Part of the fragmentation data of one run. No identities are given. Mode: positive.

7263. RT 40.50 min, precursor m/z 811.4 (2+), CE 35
big peaks (over 50%): 680.2 737.1
mid-size peaks (15 to 50%): 666.5 723.0 736.4 788.5 1165.5
small peaks (up to 15%): 681.0 1164.6 1222.6

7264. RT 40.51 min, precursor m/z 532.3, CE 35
big peaks (over 50%): 353.3 497.2
mid-size peaks (15 to 50%): 261.2 335.3
small peaks (up to 15%): 243.4 362.3 496.6 513.7 514.4 515.3

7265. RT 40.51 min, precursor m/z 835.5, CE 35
big peaks (over 50%): 794.1 803.0
mid-size peaks (15 to 50%): 473.5 682.1 696.2 739.0 752.8 817.1
small peaks (up to 15%): 423.1 575.3

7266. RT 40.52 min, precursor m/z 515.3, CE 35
big peaks (over 50%): 350.5 497.3
mid-size peaks (15 to 50%): 261.3 303.3 365.3 425.2 443.3 479.2 506.8
small peaks (up to 15%): 504.4

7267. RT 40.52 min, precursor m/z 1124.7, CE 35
big peaks (over 50%): 1066.6
mid-size peaks (15 to 50%): 1106.6
small peaks (up to 15%): 995.5 1038.5 1065.9 1096.6

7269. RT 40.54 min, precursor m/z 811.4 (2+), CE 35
big peaks (over 50%): 737.0
mid-size peaks (15 to 50%): 666.2 680.5 788.4 1165.5
small peaks (up to 15%): 722.7 736.3 789.0 793.6 1164.7

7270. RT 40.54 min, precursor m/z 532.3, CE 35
big peaks (over 50%): 353.2 497.1
mid-size peaks (15 to 50%): 514.3
small peaks (up to 15%): 261.3 310.9 335.2 420.1 461.4 510.7 515.2

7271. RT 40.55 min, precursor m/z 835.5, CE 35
big peaks (over 50%): 753.1 794.3 803.2
mid-size peaks (15 to 50%): 696.3 794.9
small peaks (up to 15%): 471.9 599.2 639.9 802.5 817.6

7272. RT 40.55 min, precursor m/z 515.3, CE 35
big peaks (over 50%): 350.4 497.1
mid-size peaks (15 to 50%): 251.5 361.4 365.7 443.2 505.4
small peaks (up to 15%): 353.4 458.4 470.3

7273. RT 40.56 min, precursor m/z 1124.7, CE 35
big peaks (over 50%): 1066.5
mid-size peaks (15 to 50%): 1106.6
small peaks (up to 15%): 995.6

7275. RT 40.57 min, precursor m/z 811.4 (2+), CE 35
big peaks (over 50%): 680.2 736.7
mid-size peaks (15 to 50%): 723.0 737.4 788.2 1165.5
small peaks (up to 15%): 666.2 681.0 793.6 1164.7

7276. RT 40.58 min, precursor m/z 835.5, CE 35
big peaks (over 50%): 803.0
mid-size peaks (15 to 50%): 548.4 695.7 696.4 737.6 753.4 793.8 794.8 825.9
small peaks (up to 15%): 752.8

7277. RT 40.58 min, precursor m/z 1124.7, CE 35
big peaks (over 50%): 1066.5
mid-size peaks (15 to 50%): 1106.6
small peaks (up to 15%): 995.7

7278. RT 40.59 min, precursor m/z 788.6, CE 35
big peaks (over 50%): 505.4 524.6 548.6 603.4 700.0 742.5 747.7
mid-size peaks (15 to 50%): 626.3 723.9 737.2

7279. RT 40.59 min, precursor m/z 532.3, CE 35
big peaks (over 50%): 353.3 497.2
mid-size peaks (15 to 50%): 335.3 362.3 438.7 460.4 487.4 501.8 514.2 515.0

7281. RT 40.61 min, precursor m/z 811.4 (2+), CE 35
big peaks (over 50%): 736.8
mid-size peaks (15 to 50%): 666.2 680.2 680.9 722.9 737.5 788.3 1165.6
small peaks (up to 15%): 793.6 1164.6

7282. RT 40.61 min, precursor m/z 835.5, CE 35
big peaks (over 50%): 696.5 753.0 803.0
mid-size peaks (15 to 50%): 548.1 761.1 794.1 795.2 803.9 826.7
small peaks (up to 15%): 681.6

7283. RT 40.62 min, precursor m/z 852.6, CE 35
big peaks (over 50%): 477.8 757.8
mid-size peaks (15 to 50%): 475.3 612.5 627.8 735.4 762.2 815.9 834.4
small peaks (up to 15%): 734.5

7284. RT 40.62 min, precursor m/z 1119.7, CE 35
big peaks (over 50%): 835.2 908.5 954.5 985.5
mid-size peaks (15 to 50%): 485.7 763.0

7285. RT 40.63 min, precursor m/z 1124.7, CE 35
big peaks (over 50%): 1066.7
mid-size peaks (15 to 50%): 1066.0 1106.6
small peaks (up to 15%): 995.7 1038.5 1096.6

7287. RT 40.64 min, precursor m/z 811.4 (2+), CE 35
big peaks (over 50%): 736.7
mid-size peaks (15 to 50%): 679.7 680.5 722.8 737.5 788.3 1165.5
small peaks (up to 15%): 666.1 1164.4 1222.5

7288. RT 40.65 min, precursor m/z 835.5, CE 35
big peaks (over 50%): 696.3 794.3 803.0
mid-size peaks (15 to 50%): 553.9 682.5 753.1 804.0
small peaks (up to 15%): 697.4 743.8 817.7

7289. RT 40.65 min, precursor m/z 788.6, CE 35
big peaks (over 50%): 318.1 505.4
mid-size peaks (15 to 50%): 426.8 445.0 449.2 523.2 570.9 608.1 626.3 770.5

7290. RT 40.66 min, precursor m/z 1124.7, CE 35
big peaks (over 50%): 1066.7
mid-size peaks (15 to 50%): 1066.1 1106.7
small peaks (up to 15%): 995.6 1096.6

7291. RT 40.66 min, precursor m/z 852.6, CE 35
big peaks (over 50%): 722.6 724.2
mid-size peaks (15 to 50%): 359.3 439.8 562.5 583.2 596.1 646.5 769.4 834.5

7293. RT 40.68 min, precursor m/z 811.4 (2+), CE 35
big peaks (over 50%): 680.2 736.7
mid-size peaks (15 to 50%): 666.2 680.9 723.1 737.4 788.4 1165.5
small peaks (up to 15%): 793.5 1222.5

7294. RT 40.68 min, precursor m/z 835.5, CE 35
big peaks (over 50%): 548.3 696.2 752.8 802.7 803.5
mid-size peaks (15 to 50%): 579.3 744.4 793.7 794.5 817.8

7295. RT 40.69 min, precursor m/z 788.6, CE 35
big peaks (over 50%): 553.4 770.4
mid-size peaks (15 to 50%): 352.2 398.3 403.1 504.5 523.3 525.2 578.4 757.5

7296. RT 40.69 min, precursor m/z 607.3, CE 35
big peaks (over 50%): 395.2
small peaks (up to 15%): 363.1 396.2

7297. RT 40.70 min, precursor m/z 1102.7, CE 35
big peaks (over 50%): 665.2 666.3
mid-size peaks (15 to 50%): 485.2 486.2 647.2 648.3 1044.3 1084.6
small peaks (up to 15%): 536.1 607.3

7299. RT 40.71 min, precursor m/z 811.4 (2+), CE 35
big peaks (over 50%): 736.9
mid-size peaks (15 to 50%): 680.2 788.4
small peaks (up to 15%): 666.5 681.0 722.7 794.1 1164.5 1165.6 1222.5

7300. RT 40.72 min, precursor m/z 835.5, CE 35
big peaks (over 50%): 752.7 802.8
mid-size peaks (15 to 50%): 548.7 682.6 696.3 753.5 794.3 808.6 825.4
small peaks (up to 15%): 821.8

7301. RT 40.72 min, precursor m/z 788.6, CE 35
big peaks (over 50%): 626.2 736.9
mid-size peaks (15 to 50%): 329.5 523.0 548.5 603.5 680.9 689.5 764.9 770.0

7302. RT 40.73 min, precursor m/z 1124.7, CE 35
big peaks (over 50%): 1066.5
mid-size peaks (15 to 50%): 1106.6
small peaks (up to 15%): 995.6

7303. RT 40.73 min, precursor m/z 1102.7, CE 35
big peaks (over 50%): 665.2 666.3 1084.6
mid-size peaks (15 to 50%): 486.3 647.3 1044.5
small peaks (up to 15%): 485.2 648.3 892.4 971.3

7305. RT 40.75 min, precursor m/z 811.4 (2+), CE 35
big peaks (over 50%): 736.9
mid-size peaks (15 to 50%): 680.2
small peaks (up to 15%): 666.5 681.0 722.8 788.6 794.1 1066.4 1164.6 1165.5

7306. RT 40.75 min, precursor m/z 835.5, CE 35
big peaks (over 50%): 696.4 753.0 802.8 803.6
mid-size peaks (15 to 50%): 548.5 552.8 682.6 781.3 794.4 812.0

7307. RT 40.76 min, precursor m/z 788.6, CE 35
big peaks (over 50%): 537.4 548.4 603.6 736.8 743.0
mid-size peaks (15 to 50%): 502.4 508.6 523.3 539.6 581.4

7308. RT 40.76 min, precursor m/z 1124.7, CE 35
big peaks (over 50%): 1066.6
mid-size peaks (15 to 50%): 1065.9 1106.6
small peaks (up to 15%): 995.6 1038.6 1096.6 1106.0

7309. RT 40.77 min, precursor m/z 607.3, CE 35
big peaks (over 50%): 395.2
small peaks (up to 15%): 363.2 396.2

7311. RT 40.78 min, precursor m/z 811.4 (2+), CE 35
big peaks (over 50%): 680.2 737.0
mid-size peaks (15 to 50%): 723.1 788.5 1165.5
small peaks (up to 15%): 666.3 680.9 736.4 793.6 1164.5

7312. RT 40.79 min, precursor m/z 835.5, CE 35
big peaks (over 50%): 696.4 752.9 794.3 802.8 803.8
mid-size peaks (15 to 50%): 548.2 722.3 738.7
small peaks (up to 15%): 549.6 810.1

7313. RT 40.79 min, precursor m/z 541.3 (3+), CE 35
big peaks (over 50%): 736.5
small peaks (up to 15%): 491.3 509.6 525.8 680.1

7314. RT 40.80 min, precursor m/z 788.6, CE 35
big peaks (over 50%): 505.2 510.0 547.9 568.4 608.3 626.0 666.9 692.7 737.4 770.5

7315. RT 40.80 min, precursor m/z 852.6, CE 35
big peaks (over 50%): 722.3 762.3 837.4
mid-size peaks (15 to 50%): 245.9 308.1 351.5 642.1 673.5 690.1 834.3

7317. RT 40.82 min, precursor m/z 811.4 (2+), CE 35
big peaks (over 50%): 736.7
mid-size peaks (15 to 50%): 666.3 680.2 737.5 788.3 1165.6
small peaks (up to 15%): 681.0 723.0 1164.6 1222.6

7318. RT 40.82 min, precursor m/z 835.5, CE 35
big peaks (over 50%): 696.3 752.9 794.2 802.9
mid-size peaks (15 to 50%): 697.1 738.8 740.0 753.7 791.6 803.8

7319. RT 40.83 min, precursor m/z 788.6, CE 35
big peaks (over 50%): 525.4 737.3 770.3
mid-size peaks (15 to 50%): 367.6 506.3 523.2 526.6 554.7 665.9 690.7

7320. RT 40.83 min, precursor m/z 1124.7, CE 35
big peaks (over 50%): 1066.6
mid-size peaks (15 to 50%): 1066.0 1106.6
small peaks (up to 15%): 995.6

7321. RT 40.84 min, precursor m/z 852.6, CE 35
big peaks (over 50%): 475.8 837.6
mid-size peaks (15 to 50%): 377.9 459.3 641.2 655.4 690.3
small peaks (up to 15%): 574.4 602.4 816.7

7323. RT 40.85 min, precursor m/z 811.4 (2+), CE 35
big peaks (over 50%): 680.2 736.7
mid-size peaks (15 to 50%): 737.4 1165.5
small peaks (up to 15%): 666.2 681.0 722.8 788.4 793.7 1066.5

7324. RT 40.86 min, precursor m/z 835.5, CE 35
big peaks (over 50%): 696.1 752.7 753.3 794.1 802.7
mid-size peaks (15 to 50%): 553.8 682.3 738.9 803.4 804.3

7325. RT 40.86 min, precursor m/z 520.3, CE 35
big peaks (over 50%): 502.3
mid-size peaks (15 to 50%): 184.2

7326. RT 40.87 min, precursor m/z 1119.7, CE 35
big peaks (over 50%): 711.6 822.4 1075.6 1101.5
mid-size peaks (15 to 50%): 954.4 972.3 1083.6 1091.5 1092.6
small peaks (up to 15%): 971.3

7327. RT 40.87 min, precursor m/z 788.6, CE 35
big peaks (over 50%): 329.4 450.2 504.4 603.7 608.3 713.8 736.9
mid-size peaks (15 to 50%): 676.5 750.6 770.7

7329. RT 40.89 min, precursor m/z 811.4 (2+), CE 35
big peaks (over 50%): 680.2 736.7
mid-size peaks (15 to 50%): 666.4 681.0 737.5 788.5 1165.5
small peaks (up to 15%): 722.8 1164.5 1222.6

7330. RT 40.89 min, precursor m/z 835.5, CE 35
big peaks (over 50%): 696.5 752.8 794.3 802.9 803.6
mid-size peaks (15 to 50%): 548.1 795.1 817.0
small peaks (up to 15%): 739.1 753.5

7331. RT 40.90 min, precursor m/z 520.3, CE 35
big peaks (over 50%): 502.3
mid-size peaks (15 to 50%): 184.1

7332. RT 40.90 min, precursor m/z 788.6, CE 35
big peaks (over 50%): 505.5 525.3 586.8 603.5 767.7 770.3
mid-size peaks (15 to 50%): 410.5 503.6 506.4 522.3

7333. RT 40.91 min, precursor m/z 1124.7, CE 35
big peaks (over 50%): 1066.6
mid-size peaks (15 to 50%): 1065.9 1106.6
small peaks (up to 15%): 995.6 1096.6

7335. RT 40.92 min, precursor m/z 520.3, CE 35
big peaks (over 50%): 502.3
mid-size peaks (15 to 50%): 184.2

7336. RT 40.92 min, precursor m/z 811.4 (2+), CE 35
big peaks (over 50%): 680.2 736.8
mid-size peaks (15 to 50%): 681.0 737.4 788.5 1165.5
small peaks (up to 15%): 666.2 722.7 1066.5 1164.6

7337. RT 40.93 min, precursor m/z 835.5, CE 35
big peaks (over 50%): 696.1 696.8 752.8 794.4 803.1 804.1
mid-size peaks (15 to 50%): 317.4 548.4 795.1 817.3

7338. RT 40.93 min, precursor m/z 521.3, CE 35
big peaks (over 50%): 503.3
mid-size peaks (15 to 50%): 184.1 345.1
small peaks (up to 15%): 185.2

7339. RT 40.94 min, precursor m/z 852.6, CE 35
big peaks (over 50%): 610.3 835.1
mid-size peaks (15 to 50%): 553.5 806.8 808.7
small peaks (up to 15%): 538.3 681.4 690.3 793.1 808.0

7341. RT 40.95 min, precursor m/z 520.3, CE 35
big peaks (over 50%): 502.3
mid-size peaks (15 to 50%): 184.2

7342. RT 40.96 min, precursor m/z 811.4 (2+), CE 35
big peaks (over 50%): 680.2 736.8
mid-size peaks (15 to 50%): 681.0 722.9 737.5 788.5 1165.6
small peaks (up to 15%): 666.5 793.6 1164.6

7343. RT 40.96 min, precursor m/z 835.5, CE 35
big peaks (over 50%): 682.3 696.0 753.0 793.9 802.7 803.3
mid-size peaks (15 to 50%): 794.9 808.6 817.4 818.0

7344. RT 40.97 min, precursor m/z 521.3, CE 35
big peaks (over 50%): 503.3
mid-size peaks (15 to 50%): 184.2 345.2 502.3
small peaks (up to 15%): 185.2

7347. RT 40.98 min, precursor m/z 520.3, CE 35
big peaks (over 50%): 502.3
mid-size peaks (15 to 50%): 184.2

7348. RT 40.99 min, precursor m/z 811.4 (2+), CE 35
big peaks (over 50%): 736.9
mid-size peaks (15 to 50%): 680.2 788.5
small peaks (up to 15%): 666.3 680.9 722.7 793.7 1164.7 1165.5 1222.5

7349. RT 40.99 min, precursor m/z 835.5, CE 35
big peaks (over 50%): 803.0
mid-size peaks (15 to 50%): 682.4 696.7 752.5 793.9 794.8 803.9
small peaks (up to 15%): 696.1 704.3 738.8

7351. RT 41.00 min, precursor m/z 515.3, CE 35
big peaks (over 50%): 353.3 497.3
mid-size peaks (15 to 50%): 303.4 350.3 371.1 426.0 461.0 479.1 506.2 506.8

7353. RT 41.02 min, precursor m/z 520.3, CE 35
big peaks (over 50%): 502.3
mid-size peaks (15 to 50%): 184.1

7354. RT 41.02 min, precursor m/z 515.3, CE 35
big peaks (over 50%): 353.4 497.2
mid-size peaks (15 to 50%): 283.4 350.3 437.3 461.1 479.2 505.8
small peaks (up to 15%): 371.1 506.4

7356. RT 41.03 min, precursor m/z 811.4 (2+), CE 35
big peaks (over 50%): 680.2 736.8
mid-size peaks (15 to 50%): 681.0 737.5 788.5 1165.5
small peaks (up to 15%): 666.2 723.0 1164.5 1222.6

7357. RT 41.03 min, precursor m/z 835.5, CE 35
big peaks (over 50%): 682.3 753.1 794.5 802.9
mid-size peaks (15 to 50%): 687.5 695.7 696.4 793.8 804.1 817.2

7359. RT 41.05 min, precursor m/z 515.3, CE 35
big peaks (over 50%): 497.4
mid-size peaks (15 to 50%): 303.1 350.4 353.3 371.0 419.5 434.7 436.9 461.3 478.9

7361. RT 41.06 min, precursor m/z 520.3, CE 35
big peaks (over 50%): 502.4
mid-size peaks (15 to 50%): 184.1

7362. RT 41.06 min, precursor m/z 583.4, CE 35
big peaks (over 50%): 491.4
mid-size peaks (15 to 50%): 565.4
small peaks (up to 15%): 221.2 247.3 377.2 385.3 399.4 425.3 477.3

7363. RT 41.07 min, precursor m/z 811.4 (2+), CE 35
big peaks (over 50%): 737.0
mid-size peaks (15 to 50%): 666.2 680.4 788.5 1165.5
small peaks (up to 15%): 679.8 722.8 736.3 1066.5 1222.5

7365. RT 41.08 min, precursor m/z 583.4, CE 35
big peaks (over 50%): 491.4
mid-size peaks (15 to 50%): 565.3
small peaks (up to 15%): 221.2 377.2 385.2 399.3 425.2 477.4

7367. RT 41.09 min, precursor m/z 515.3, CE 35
big peaks (over 50%): 353.2 497.3
mid-size peaks (15 to 50%): 350.6 371.1 405.3 419.4 437.4 461.3 479.3
small peaks (up to 15%): 505.8

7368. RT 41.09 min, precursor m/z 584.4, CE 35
big peaks (over 50%): 492.4
mid-size peaks (15 to 50%): 491.3 566.4
small peaks (up to 15%): 221.1 222.2 378.2 399.1 400.4 426.4 478.3

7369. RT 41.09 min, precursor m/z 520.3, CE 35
big peaks (over 50%): 502.3
mid-size peaks (15 to 50%): 184.2
small peaks (up to 15%): 345.2

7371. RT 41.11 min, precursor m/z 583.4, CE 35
big peaks (over 50%): 491.3
small peaks (up to 15%): 221.2 385.3 399.3 425.3 477.4 565.3

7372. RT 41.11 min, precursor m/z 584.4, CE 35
big peaks (over 50%): 491.3 492.4
mid-size peaks (15 to 50%): 221.1 565.3 566.3
small peaks (up to 15%): 377.3 399.2 425.4 426.4 477.3

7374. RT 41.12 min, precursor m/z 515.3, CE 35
big peaks (over 50%): 350.5 353.2 437.4 497.2
mid-size peaks (15 to 50%): 303.3 341.3 377.3 380.7 461.3 469.2

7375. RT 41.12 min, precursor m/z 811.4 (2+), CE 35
big peaks (over 50%): 736.8
mid-size peaks (15 to 50%): 680.1 680.9 737.5 788.5 1165.5
small peaks (up to 15%): 666.2 722.8 1066.5 1222.5

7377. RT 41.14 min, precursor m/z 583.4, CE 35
big peaks (over 50%): 491.3
small peaks (up to 15%): 221.3 385.3 399.3 425.3 565.3

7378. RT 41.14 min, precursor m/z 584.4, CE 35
big peaks (over 50%): 492.4
mid-size peaks (15 to 50%): 491.3 566.3
small peaks (up to 15%): 221.2 222.3 400.4 425.3 426.3

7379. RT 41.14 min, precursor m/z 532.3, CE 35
big peaks (over 50%): 353.2
mid-size peaks (15 to 50%): 243.4 497.2 515.1
small peaks (up to 15%): 404.6 422.8 446.2 461.4 476.0 513.9

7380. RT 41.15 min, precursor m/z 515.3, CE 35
big peaks (over 50%): 341.2 350.3 425.0 497.2 506.0
mid-size peaks (15 to 50%): 353.3 371.1 461.5 469.4 479.4

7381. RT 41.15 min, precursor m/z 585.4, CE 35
big peaks (over 50%): 492.5 493.3
mid-size peaks (15 to 50%): 567.5
small peaks (up to 15%): 221.2 222.2 401.2 426.3 427.4 491.6 566.4

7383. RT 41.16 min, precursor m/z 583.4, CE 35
big peaks (over 50%): 491.4
small peaks (up to 15%): 221.2 385.3 399.3 425.3 477.3 565.4

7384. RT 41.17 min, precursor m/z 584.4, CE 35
big peaks (over 50%): 492.4
mid-size peaks (15 to 50%): 491.3 566.5
small peaks (up to 15%): 221.2 222.2 275.2 400.4 425.4 426.3

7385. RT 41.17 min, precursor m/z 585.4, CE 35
big peaks (over 50%): 492.3 493.3
mid-size peaks (15 to 50%): 566.3 567.4
small peaks (up to 15%): 221.1 222.2 378.2 426.3 427.3 491.5

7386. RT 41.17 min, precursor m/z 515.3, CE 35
big peaks (over 50%): 341.4 350.4 497.2 505.7 506.5
mid-size peaks (15 to 50%): 398.0 413.2 469.3 470.9 479.4

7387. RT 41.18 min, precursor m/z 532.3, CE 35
big peaks (over 50%): 353.2
mid-size peaks (15 to 50%): 184.1 321.3 335.4 349.0 361.1 484.0 497.4 504.8 514.2

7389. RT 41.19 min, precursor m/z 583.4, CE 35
big peaks (over 50%): 491.3
small peaks (up to 15%): 221.2 377.3 399.3 425.3 477.4 565.3

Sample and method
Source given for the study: Spinacia oleracea
MS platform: LTQ-FT (Thermo Fisher Scientific)
Run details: cultivar: Nihon; organism: Spinacia oleracea; tissue: leaf
Dataset: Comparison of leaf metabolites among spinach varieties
